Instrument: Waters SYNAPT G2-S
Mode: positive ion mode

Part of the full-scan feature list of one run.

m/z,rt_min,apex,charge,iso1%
294.938,12.57,1.7e2,-,-
277.141,12.57,1.4e2,-,-
705.129,12.65,8.5e2,1,41
122.096,12.65,4.7e2,-,-
112.896,12.65,3.6e2,-,-
687.201,12.65,3.3e2,-,-
708.128,12.65,2.8e2,-,-
349.032,12.65,2.1e2,-,-
166.100,12.65,1.8e2,-,-
277.179,12.65,1.6e2,-,-
275.162,12.65,1.2e2,-,-
151.123,12.65,1.0e2,-,-
245.100,12.71,5.5e2,-,-
273.094,12.71,4.8e2,-,-
267.158,12.71,2.0e2,-,-
139.087,12.71,1.9e2,-,-
156.041,12.71,1.8e2,-,-
108.068,12.71,1.5e2,-,-
285.203,12.71,1.5e2,-,-
261.129,12.78,5.0e2,-,-
343.296,12.78,3.3e2,-,-
141.091,12.78,2.5e2,-,-
247.119,12.78,2.0e2,-,-
686.200,12.78,1.7e2,-,-
135.003,12.78,1.6e2,-,-
142.083,12.78,1.4e2,-,-
178.124,12.78,1.3e2,-,-
279.156,12.78,1.2e2,-,-
235.169,12.83,8.4e2,-,-
701.407,12.83,8.3e2,-,-
223.206,12.83,6.0e2,-,-
132.062,12.83,5.7e2,-,-
160.096,12.83,2.2e2,-,-
333.095,12.83,1.6e2,-,-
213.144,12.83,1.5e2,-,-
274.874,12.83,1.1e2,-,-
231.120,12.83,1.1e2,-,-
251.237,12.89,4.9e2,-,-
315.174,12.89,2.2e2,-,-
261.109,12.89,2.2e2,-,-
233.078,12.89,2.1e2,-,-
152.119,12.89,1.8e2,-,-
157.079,12.89,1.3e2,-,-
125.107,12.97,4.2e2,-,-
315.179,12.97,3.9e2,-,-
337.106,12.97,1.9e2,-,-
249.222,12.97,1.5e2,-,-
452.834,12.97,1.3e2,-,-
323.124,13.03,2.9e2,-,-
162.101,13.03,2.8e2,-,-
265.251,13.03,2.6e2,-,-
273.167,13.10,8.0e2,-,-
349.036,13.10,7.0e2,-,-
227.126,13.10,3.5e2,-,-
360.239,13.10,3.0e2,-,-
236.170,13.10,2.9e2,-,-
335.059,13.10,1.8e2,-,-
281.082,13.10,1.3e2,-,-
102.128,13.16,1.0e3,-,-
248.870,13.16,3.1e2,-,-
271.188,13.16,2.7e2,-,-
110.071,13.16,2.6e2,-,-
384.845,13.16,2.4e2,-,-
218.921,13.16,2.3e2,-,-
123.941,13.16,2.2e2,-,-
107.967,13.16,2.1e2,-,-
210.191,13.16,1.4e2,-,-
448.888,13.16,1.3e2,-,-
128.144,13.24,1.0e3,-,-
122.925,13.24,8.2e2,-,-
106.951,13.24,7.8e2,-,-
394.873,13.24,6.0e2,-,-
530.848,13.24,5.1e2,-,-
420.883,13.24,4.4e2,-,-
598.836,13.24,4.2e2,-,-
368.871,13.24,3.0e2,-,-
149.082,13.24,2.5e2,-,-
315.138,13.24,2.1e2,-,-
259.916,13.24,1.8e2,-,-
105.954,13.30,9.9e2,-,-
514.873,13.30,7.3e2,-,-
634.875,13.30,6.1e2,-,-
213.111,13.30,5.3e2,-,-
179.063,13.30,4.4e2,-,-
216.923,13.30,3.9e2,-,-
158.097,13.30,3.7e2,-,-
436.857,13.30,3.1e2,-,-
237.111,13.30,2.3e2,-,-
692.837,13.30,2.1e2,-,-
163.098,13.30,2.1e2,-,-
252.874,13.30,1.4e2,-,-
165.113,13.35,1.0e3,-,-
146.981,13.35,6.1e2,-,-
148.087,13.35,5.7e2,-,-
121.040,13.35,5.3e2,-,-
130.065,13.35,3.4e2,-,-
140.987,13.35,3.1e2,-,-
171.101,13.35,2.6e2,-,-
101.964,13.43,7.7e2,-,-
143.981,13.43,7.7e2,-,-
154.967,13.43,6.2e2,-,-
133.975,13.43,6.2e2,-,-
145.955,13.43,4.9e2,-,-
174.090,13.43,4.2e2,-,-
231.139,13.43,3.5e2,-,-
100.013,13.43,3.4e2,-,-
109.076,13.43,2.9e2,-,-
349.182,13.43,1.4e2,-,-
290.071,13.43,1.3e2,-,-
112.967,13.49,9.3e2,-,-
133.063,13.49,9.2e2,-,-
110.009,13.49,8.1e2,-,-
241.884,13.49,8.0e2,-,-
156.890,13.49,7.5e2,-,-
197.915,13.49,7.4e2,-,-
136.932,13.49,6.9e2,-,-
213.888,13.49,6.2e2,-,-
127.979,13.49,4.9e2,-,-
150.935,13.49,3.7e2,-,-
142.990,13.49,2.8e2,-,-
118.065,13.49,2.6e2,-,-
151.949,13.57,4.2e2,-,-
139.963,13.57,3.8e2,-,-
244.918,13.57,3.5e2,-,-
104.957,13.57,2.3e2,-,-
138.959,13.62,8.6e2,-,-
201.956,13.62,8.1e2,-,-
112.979,13.62,6.4e2,-,-
153.948,13.62,3.6e2,-,-
123.955,13.62,2.7e2,-,-
260.890,13.62,2.0e2,-,-
160.964,13.70,1.0e3,-,-
155.962,13.70,5.5e2,-,-
211.935,13.70,4.9e2,-,-
168.958,13.70,2.8e2,-,-
154.991,13.70,2.6e2,-,-
246.864,13.70,2.3e2,-,-
131.974,13.70,2.2e2,-,-
291.154,13.70,1.7e2,-,-
135.992,13.76,8.0e2,-,-
115.978,13.76,4.1e2,-,-
217.858,13.76,3.4e2,-,-
155.986,13.76,3.1e2,-,-
193.930,13.76,3.0e2,-,-
131.985,13.76,2.4e2,-,-
224.908,13.76,1.9e2,-,-
247.891,13.82,9.3e2,-,-
392.814,13.82,7.8e2,-,-
275.889,13.82,7.0e2,-,-
219.898,13.82,5.7e2,-,-
145.977,13.82,5.6e2,-,-
201.888,13.82,5.6e2,-,-
183.956,13.82,5.4e2,-,-
303.883,13.82,5.3e2,-,-
385.837,13.82,4.0e2,-,-
290.858,13.82,3.3e2,-,-
172.862,13.82,2.8e2,-,-
217.860,13.82,2.7e2,-,-
154.966,13.82,2.5e2,-,-
408.787,13.82,2.4e2,-,-
242.890,13.82,1.7e2,-,-
322.889,13.90,8.5e2,-,-
197.909,13.90,5.7e2,-,-
191.983,13.90,5.6e2,-,-
425.783,13.90,5.4e2,-,-
136.462,13.90,3.8e2,-,-
375.851,13.90,3.5e2,-,-
290.913,13.90,3.3e2,-,-
206.950,13.90,3.0e2,-,-
174.990,13.90,2.8e2,-,-
179.937,13.90,2.7e2,-,-
128.951,13.90,2.6e2,-,-
280.097,13.90,2.4e2,-,-
149.960,13.90,2.2e2,-,-
277.888,13.90,2.0e2,-,-
262.857,13.95,9.2e2,-,-
218.867,13.95,6.4e2,-,-
269.914,13.95,4.9e2,-,-
173.930,13.95,4.5e2,-,-
193.949,13.95,3.7e2,-,-
103.008,13.95,2.2e2,-,-
202.894,13.95,2.1e2,-,-
173.869,13.95,2.0e2,-,-
196.411,13.95,2.0e2,-,-
234.862,14.03,5.4e2,-,-
233.879,14.03,4.7e2,-,-
149.906,14.03,4.2e2,-,-
289.912,14.03,3.9e2,-,-
269.972,14.03,3.9e2,-,-
160.959,14.03,3.9e2,-,-
189.945,14.03,3.7e2,-,-
156.957,14.03,3.6e2,-,-
269.919,14.03,3.0e2,-,-
172.987,14.03,2.5e2,-,-
326.865,14.03,2.4e2,-,-
183.928,14.03,2.2e2,-,-
113.987,14.03,2.0e2,-,-
204.950,14.03,1.8e2,-,-
193.939,14.03,1.7e2,-,-
308.861,14.03,1.4e2,-,-
